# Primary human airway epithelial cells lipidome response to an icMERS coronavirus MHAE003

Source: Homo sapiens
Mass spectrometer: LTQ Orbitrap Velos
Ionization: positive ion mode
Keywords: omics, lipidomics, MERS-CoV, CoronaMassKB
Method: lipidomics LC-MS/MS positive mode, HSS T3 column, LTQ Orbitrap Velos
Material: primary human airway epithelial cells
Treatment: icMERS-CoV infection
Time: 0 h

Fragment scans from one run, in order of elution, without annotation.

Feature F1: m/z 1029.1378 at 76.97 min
mass	Relative intensity
466.6597	5
537.4758	5
694.1350	12
706.7769	7
713.7986	5
741.0950	5
816.7756	5
824.9186	8
829.0797	5
845.9703	6
860.1206	5
867.2911	9
889.0189	5
925.1278	5
968.6146	7
969.3666	12
970.1600	37
971.3485	6
976.3588	7
982.8604	7
984.1316	5
986.4669	5
993.0780	5
994.4630	8
999.3901	15
1004.3499	6
1011.2740	85
1012.3361	100

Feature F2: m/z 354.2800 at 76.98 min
mass	Relative intensity
103.1079	100
118.1552	31
175.1463	59
175.9698	2
294.2933	3
318.3848	2
337.3602	37

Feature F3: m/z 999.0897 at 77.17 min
mass	Relative intensity
106.8992	2
109.8873	2
134.0472	2
157.1477	2
184.0736	2
296.2935	2
620.7458	2
646.2208	2
670.4316	2
735.4557	2
809.5681	2
828.1176	2
945.0453	2
952.9834	2
999.0959	100

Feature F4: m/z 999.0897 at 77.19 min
mass	Relative intensity
686.0242	5
713.9700	5
743.3893	5
745.7661	5
746.9440	9
747.9280	11
758.7043	7
782.3004	6
837.9578	5
840.9723	7
844.3701	9
868.9260	6
895.1401	8
913.9434	6
914.8016	7
917.4702	6
936.4773	7
939.1936	29
939.9175	10
940.8254	6
942.7263	6
954.3019	7
963.2408	12
971.6990	7
979.3162	6
981.2328	100
982.3724	40
993.3258	9

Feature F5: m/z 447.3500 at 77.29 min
mass	Relative intensity
141.1445	65
149.1241	8
167.1033	4
275.3420	3
289.1696	100
307.2632	36
335.1841	3
349.4183	3
387.4264	9
389.3393	5
401.7562	2
405.3588	3
419.4899	3
429.4785	30
430.5061	10
431.2173	25

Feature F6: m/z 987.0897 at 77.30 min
mass	Relative intensity
103.9090	4
111.1163	7
119.0624	4
184.0738	5
276.8031	4
287.7561	4
354.0473	4
431.6802	4
449.8477	4
549.0253	4
646.7322	4
682.6376	4
753.3716	4
798.6672	5
844.6795	4
969.0815	4
987.0867	100

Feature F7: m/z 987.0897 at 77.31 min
mass	Relative intensity
411.4456	3
453.6765	3
489.4320	3
507.8075	3
631.7458	3
782.8881	4
810.0126	3
822.9691	4
857.0984	4
868.8955	4
887.2372	3
902.0405	5
911.0110	2
915.3276	3
926.6692	6
927.7050	6
929.0245	4
942.5710	3
943.5024	4
945.1381	5
951.1576	2
952.1077	7
958.7430	4
968.3153	6
969.4868	62
970.3695	100
971.0413	4
975.5330	2

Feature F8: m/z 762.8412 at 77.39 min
mass	Relative intensity
100.1117	3
124.9997	4
184.0731	100
185.0768	19
186.0772	9
338.3778	3
356.3883	41
762.8469	11

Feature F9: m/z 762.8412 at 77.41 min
mass	Relative intensity
184.1683	100
185.2098	18
186.1248	16
283.3443	7
429.2410	5
432.2805	15
444.4229	6
478.5401	9
492.5896	6
506.9876	26
507.7911	5
562.7554	8
577.8394	73
578.6196	6
621.8320	16
640.1382	6
663.8070	10
677.8474	7
686.8929	6
702.8575	27
703.9215	13
704.9742	25
712.4719	9
718.1931	12
719.7557	21
727.4386	21
744.9274	79
745.9598	85

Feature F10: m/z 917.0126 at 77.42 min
mass	Relative intensity
184.0720	1
282.3160	2
296.3306	4
300.3256	16
328.3561	1
338.3778	4
352.3932	8
356.3882	29
829.5640	2
899.0022	4
917.0139	100

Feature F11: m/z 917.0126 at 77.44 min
mass	Relative intensity
328.4092	7
357.3941	7
829.8217	16
830.9281	7
857.8475	8
899.2456	100
900.2610	73

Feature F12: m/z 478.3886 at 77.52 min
mass	Relative intensity
165.0051	8
265.3289	11
294.2661	10
337.3522	22
349.3993	7
357.1541	8
358.2619	6
359.7073	11
360.9290	25
371.3831	7
379.3998	7
392.4130	8
393.4556	19
394.2133	11
405.4757	14
415.3710	14
417.6505	13
418.2957	73
419.1839	49
420.2336	50
421.3811	25
432.4575	9
434.4195	10
436.7640	12
443.4965	28
459.6508	51
461.5286	100
462.4156	10

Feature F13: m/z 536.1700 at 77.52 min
mass	Relative intensity
149.0448	40
167.0554	15
221.0841	10
223.0636	9
239.0944	5
281.0509	54
297.0809	3
299.0615	100
302.9084	4
304.9027	2
320.9189	10
322.9142	6
326.9639	2
341.0173	7
344.9758	12
358.8431	6
359.0283	14
392.8503	3
415.0361	51
417.8566	29
433.8490	3
434.8604	5
451.8614	8
476.7573	8
476.8698	58
494.8834	2
503.1067	7

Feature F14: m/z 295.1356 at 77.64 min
mass	Relative intensity
127.0200	4
137.1591	10
140.0980	60
141.1753	29
179.1926	14
181.2185	70
195.0436	33
196.2484	100
197.1744	30
209.2389	11
211.0849	4
211.8957	5
225.2372	7
235.2903	22
239.0560	33
267.2207	11
267.8916	5
279.2951	5

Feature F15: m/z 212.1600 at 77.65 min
mass	Relative intensity
116.1588	8
122.0040	2
123.1511	5
125.1571	7
128.1723	4
141.1076	15
154.1569	100
166.1829	10
168.1297	7
182.9323	5
194.2172	91
195.1719	40

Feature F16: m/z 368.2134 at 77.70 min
mass	Relative intensity
132.1628	100
283.2825	3
310.3826	5
333.3574	2
350.3992	19

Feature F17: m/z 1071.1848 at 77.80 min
mass	Relative intensity
106.9027	10
153.8868	6
184.0727	17
211.8239	6
239.1265	6
239.2723	6
321.6848	6
328.6750	6
354.2269	6
585.4737	6
596.4395	7
606.4087	9
743.0671	7
801.9219	7
807.2521	7
966.0764	7
1071.1813	100

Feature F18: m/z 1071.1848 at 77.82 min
mass	Relative intensity
426.4546	7
738.5009	7
788.8370	8
814.3331	6
814.9584	6
817.6121	7
837.1923	6
845.4585	7
930.4524	5
947.0331	9
983.9973	8
985.1388	7
986.1715	20
996.7512	8
1011.0092	10
1012.0100	14
1012.9052	8
1026.4082	10
1028.3219	7
1034.2777	6
1035.2982	6
1036.5447	15
1039.6006	8
1041.4471	10
1052.3628	13
1053.4062	74
1054.3871	100
1056.9185	7

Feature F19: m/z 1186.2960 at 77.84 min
mass	Relative intensity
357.8409	16
416.2002	14
422.4241	17
609.4402	14
625.0502	17
626.7356	41
705.6653	26
804.8954	23
858.0288	12
879.4951	20
981.3292	21
983.8859	12
1067.1953	17
1077.3483	31
1102.5579	82
1105.6006	16
1124.2031	12
1125.8843	27
1127.4692	25
1129.5876	13
1136.8170	11
1140.7708	23
1151.8549	20
1152.8793	17
1159.5845	21
1169.3004	100
1170.1969	39
1177.4636	19

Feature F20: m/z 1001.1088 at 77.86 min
mass	Relative intensity
638.9559	8
686.9083	12
712.5557	9
750.0426	11
771.9543	13
818.0370	25
819.1400	8
836.9725	10
839.0583	10
852.4038	8
855.1292	14
858.4033	25
895.0442	9
899.1874	13
905.1432	10
916.2281	25
917.3433	8
919.9493	14
937.4916	9
940.6062	12
941.8740	28
943.1383	35
954.5869	15
958.1217	9
965.3411	22
983.3309	100
984.4983	43
985.3943	9

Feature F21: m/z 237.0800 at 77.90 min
mass	Relative intensity
116.9679	38
134.9784	4
195.0359	100
237.0828	12

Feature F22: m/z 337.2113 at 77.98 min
mass	Relative intensity
123.0802	14
151.0490	30
179.1638	98
208.2135	19
253.2896	28
276.3299	63
277.3059	100
278.2910	56
283.2848	15
292.2865	17
309.3342	56
310.1962	27

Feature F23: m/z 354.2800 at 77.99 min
mass	Relative intensity
103.1169	100
175.1736	52
337.3628	32

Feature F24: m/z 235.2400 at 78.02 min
mass	Relative intensity
118.1575	100
138.1773	16
153.0482	4
193.2139	11
218.2335	4

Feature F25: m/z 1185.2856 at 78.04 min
mass	Relative intensity
398.0003	15
509.6067	15
552.6447	17
562.8779	21
610.9232	41
744.6793	18
772.8602	16
778.0531	18
808.0306	15
822.9617	20
835.9883	17
876.0371	21
922.1984	18
955.3158	21
1002.4323	16
1039.9690	14
1062.3920	17
1070.4288	34
1091.3726	26
1100.2588	53
1113.3555	18
1122.4781	17
1124.9226	15
1126.0675	35
1139.8883	20
1141.8243	16
1167.4199	100
1168.4561	31

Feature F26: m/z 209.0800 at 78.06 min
mass	Relative intensity
96.9973	2
112.1359	3
139.1355	2
149.0778	66
151.0809	10
152.1523	22
153.1790	5
166.1916	6
167.0938	38
167.9237	3
173.1255	3
181.1060	4
191.0943	100
192.0963	6

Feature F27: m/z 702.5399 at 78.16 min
mass	Relative intensity
339.3890	27
364.3604	100
365.2041	3
390.3825	7
392.4731	4
684.6453	25
685.6664	6

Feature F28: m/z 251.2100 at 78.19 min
mass	Relative intensity
117.1111	4
124.1148	12
152.1755	2
153.1817	12
154.1951	100
175.2158	3
195.2134	3
205.1505	3
207.2505	3
209.2372	3
215.2411	5
233.2818	40
234.2852	23

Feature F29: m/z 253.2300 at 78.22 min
mass	Relative intensity
97.0868	3
138.1814	100
153.1842	52
155.0465	17
156.1566	12
156.9783	2
169.2095	9
181.9523	17
197.2016	4
211.2052	24

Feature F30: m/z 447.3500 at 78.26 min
mass	Relative intensity
97.9459	5
109.1021	8
114.9881	6
133.0185	5
149.0232	100
200.2350	6
246.1220	6
305.1004	6
307.9708	6
361.0251	17
408.2575	5
417.1672	7

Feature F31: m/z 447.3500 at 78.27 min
mass	Relative intensity
99.1270	16
141.1328	66
141.8580	5
149.1087	8
235.2305	3
288.1947	6
289.2822	100
307.3230	26
362.2995	3
387.4457	5
388.4559	2
389.3083	6
402.4824	2
405.3872	2
412.3513	2
429.4841	32
431.2491	29
432.4727	2
439.2206	2

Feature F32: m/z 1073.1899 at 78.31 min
mass	Relative intensity
735.4969	17
745.0551	19
746.8389	9
784.2750	10
808.0311	10
819.8586	10
839.1315	18
878.0341	12
898.1685	13
945.1804	11
954.1249	14
965.7762	12
980.0292	12
986.0505	12
987.9312	44
988.5906	30
1011.3927	10
1013.3617	37
1014.2512	26
1015.0651	10
1026.7056	9
1030.0996	17
1038.2635	19
1043.6748	22
1045.4288	14
1055.3756	100
1056.5138	100
1058.1888	15

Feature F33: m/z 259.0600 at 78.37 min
mass	Relative intensity
104.1210	5
116.0770	3
117.1050	3
121.1352	3
129.0467	18
142.0893	3
155.1569	6
156.1469	11
157.1435	12
162.1653	65
162.8660	14
175.1204	9
179.0764	5
185.1378	100
197.1272	4
200.2334	27
201.2254	11
203.1897	6
214.2429	19
216.2374	14
217.2664	30
229.2522	14
241.2800	62
242.2913	25

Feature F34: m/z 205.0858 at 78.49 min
mass	Relative intensity
85.1224	4
101.0871	5
111.8944	4
120.0902	3
130.1660	3
136.1751	3
138.9784	6
146.0652	7
147.0514	12
149.0779	69
163.1872	100
164.0289	14
169.9942	4

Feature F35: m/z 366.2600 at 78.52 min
mass	Relative intensity
95.0850	63
106.9077	45
106.9460	48
109.1006	100
111.1164	50
123.0009	34
123.1174	55
149.1328	46
154.1201	91
261.2499	42
268.2992	80
284.2950	87
299.1764	34
330.2075	60

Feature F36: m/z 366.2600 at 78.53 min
mass	Relative intensity
154.1359	26
184.9621	6
212.2662	6
222.0924	5
224.2317	12
227.2698	5
236.2720	7
239.2405	4
240.2889	8
255.2024	6
265.3080	6
276.3459	4
281.2192	17
283.1437	4
284.2025	8
304.2200	7
306.2987	50
307.3012	8
308.2518	22
309.2334	10
320.3115	6
322.3590	7
323.7122	10
325.2377	5
338.4065	11
348.4119	100
349.4096	64
356.9098	8

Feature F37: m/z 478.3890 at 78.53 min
mass	Relative intensity
95.0857	3
102.1277	12
103.1310	3
109.1013	4
123.1169	4
167.9937	4
263.8998	8
281.9129	5
304.9049	17
312.9056	2
320.9275	2
322.9143	33
359.8396	5
360.8385	39
408.2654	2
418.8546	21
419.8521	100
424.8801	2
478.3881	4

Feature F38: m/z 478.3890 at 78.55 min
mass	Relative intensity
225.2806	7
258.2764	9
294.7025	8
336.0844	10
362.1846	7
371.9675	10
376.6560	8
391.4286	8
393.3594	74
394.3321	10
403.0208	10
415.2413	29
416.7125	9
417.4464	22
418.4673	53
419.5077	39
420.4077	51
421.1831	21
427.6979	9
432.5106	13
434.5127	23
436.3059	15
442.6998	19
446.7670	9
459.6855	54
461.5342	100
462.7196	15
470.0692	15

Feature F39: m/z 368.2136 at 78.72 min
mass	Relative intensity
132.1432	100
308.2481	5
310.2561	4
350.3992	24
351.3597	10

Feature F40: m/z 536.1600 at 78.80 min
mass	Relative intensity
149.0448	42
167.0553	16
221.0843	10
223.0633	9
239.0944	7
281.0508	52
297.0823	3
299.0615	100
302.9077	3
320.9190	6
322.9156	3
341.0170	6
344.9760	14
358.8432	3
359.0282	16
415.0361	51
417.8567	16
434.8593	3
451.8620	5
476.8697	29
503.1058	7

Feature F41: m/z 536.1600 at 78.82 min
mass	Relative intensity
281.1858	20
475.8622	2
476.9083	4
502.6657	3
503.3393	34
517.7545	6
519.2845	100

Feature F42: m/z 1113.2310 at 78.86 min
mass	Relative intensity
491.7040	11
510.8093	8
525.5142	7
559.3011	7
595.0991	6
605.8584	20
653.4478	5
723.8329	6
774.8810	8
790.7374	6
798.7153	12
821.9122	8
845.2749	7
848.0148	6
860.8798	16
862.8717	11
867.1080	9
942.0526	8
951.2588	13
1024.5862	5
1025.3300	6
1053.2815	29
1068.9072	10
1070.3004	30
1077.7399	9
1083.5737	7
1095.4791	100
1096.6372	27

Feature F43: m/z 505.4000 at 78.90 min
mass	Relative intensity
133.1652	4
227.1300	5
231.2848	4
267.3075	5
271.1699	5
281.2849	10
282.3168	4
343.3528	5
387.4697	8
391.4711	5
395.3187	4
405.3119	4
416.2527	4
417.4146	23
420.3109	11
421.6819	7
445.3458	23
446.2945	7
447.3778	15
459.4535	5
461.4158	11
463.3159	10
467.9980	5
468.8484	6
477.5169	6
487.5164	100
488.5565	29
496.8795	14

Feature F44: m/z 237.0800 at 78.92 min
mass	Relative intensity
116.9680	36
134.9785	4
195.0360	100
237.0829	12

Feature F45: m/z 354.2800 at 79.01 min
mass	Relative intensity
175.1824	100
176.0726	3
270.1535	3
335.3777	3

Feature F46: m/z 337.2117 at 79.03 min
mass	Relative intensity
95.0237	4
179.1892	4
204.1616	3
205.2343	7
221.2331	2
223.1550	4
243.2839	2
245.2592	3
255.2295	2
263.3288	2
271.2631	2
277.1867	33
278.2658	8
279.3114	15
289.2598	2
291.3036	15
293.2986	8
295.3547	16
296.2150	2
310.1901	2
319.3486	100
320.2827	21
320.9642	3

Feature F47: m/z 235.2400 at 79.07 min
mass	Relative intensity
133.1121	4
138.1613	94
138.9802	3
147.0580	3
149.1524	5
152.1581	6
157.0918	3
175.1842	50
176.1433	12
178.2065	89
189.2093	4
193.1450	100
194.2117	6
204.9116	2
217.2652	74
220.0843	2

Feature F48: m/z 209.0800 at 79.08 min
mass	Relative intensity
149.1000	65
152.1728	17
163.1943	5
165.1721	4
167.1153	35
173.2186	3
182.2030	3
191.0825	100
192.0886	11
192.8705	3

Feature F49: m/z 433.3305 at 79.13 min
mass	Relative intensity
177.9918	9
213.0782	11
258.8420	7
262.3104	8
275.3200	18
276.3126	17
289.3010	10
290.3315	12
308.2899	7
320.9338	19
322.0472	16
323.1133	43
324.0569	11
325.1876	25
335.3719	18
346.3165	12
349.1734	18
350.2806	7
360.6638	9
362.3503	9
374.3775	25
375.3517	7
376.3455	27
398.3851	11
399.4616	15
403.3400	7
416.3412	100
417.4054	66

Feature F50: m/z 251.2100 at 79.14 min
mass	Relative intensity
140.1226	4
152.1741	6
154.1861	100
175.1559	5
178.2133	3
207.2263	3
209.1738	6
223.2554	2
233.2753	35
234.2714	20

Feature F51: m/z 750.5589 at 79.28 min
mass	Relative intensity
184.1902	3
388.2995	3
441.5164	4
494.5808	3
587.7795	7
595.9508	4
596.9073	4
608.0837	3
609.7531	10
626.8391	23
627.7015	4
648.8237	4
652.7648	3
662.6830	3
665.4369	13
666.2924	4
687.6382	3
688.4142	3
689.6055	4
690.6376	13
691.6772	5
692.6561	9
707.7573	100
708.5212	3
714.9369	4
715.7704	5
732.7451	29
733.6268	15
